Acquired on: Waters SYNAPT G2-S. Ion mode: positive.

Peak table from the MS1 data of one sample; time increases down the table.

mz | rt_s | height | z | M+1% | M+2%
203.221 | 253 | 1.8e2 | - | - | -
836.233 | 253 | 1.4e2 | - | - | -
834.234 | 254 | 3.9e2 | - | - | -
199.180 | 254 | 1.5e2 | - | - | -
663.450 | 254 | 1.5e2 | - | - | -
187.125 | 255 | 2.0e2 | - | - | -
278.953 | 257 | 4.5e2 | - | - | -
779.146 | 257 | 2.6e2 | - | - | -
146.167 | 257 | 2.6e2 | - | - | -
158.999 | 257 | 1.7e2 | - | - | -
218.944 | 257 | 1.5e2 | - | - | -
226.176 | 257 | 1.4e2 | - | - | -
781.140 | 257 | 1.3e2 | - | - | -
178.873 | 258 | 4.7e2 | - | - | -
429.239 | 258 | 3.0e2 | - | - | -
439.172 | 258 | 2.0e2 | - | - | -
452.918 | 258 | 1.8e2 | - | - | -
375.210 | 260 | 4.4e2 | - | - | -
133.063 | 260 | 3.2e2 | - | - | -
436.942 | 260 | 3.0e2 | - | - | -
158.012 | 260 | 2.5e2 | - | - | -
731.133 | 260 | 1.9e2 | - | - | -
252.920 | 260 | 1.6e2 | - | - | -
116.986 | 261 | 2.0e2 | - | - | -
158.997 | 261 | 2.0e2 | - | - | -
203.224 | 261 | 1.9e2 | - | - | -
693.172 | 262 | 2.4e2 | - | - | -
414.952 | 262 | 1.3e2 | - | - | -
751.220 | 263 | 2.8e2 | - | - | -
360.962 | 263 | 2.4e2 | - | - | -
693.182 | 263 | 2.2e2 | - | - | -
100.076 | 263 | 1.8e2 | - | - | -
180.978 | 264 | 3.0e2 | - | - | -
710.195 | 264 | 2.5e2 | - | - | -
711.203 | 264 | 2.4e2 | - | - | -
715.161 | 264 | 2.1e2 | - | - | -
271.167 | 264 | 1.7e2 | - | - | -
800.232 | 264 | 1.5e2 | - | - | -
516.542 | 264 | 1.4e2 | - | - | -
207.123 | 265 | 2.5e2 | - | - | -
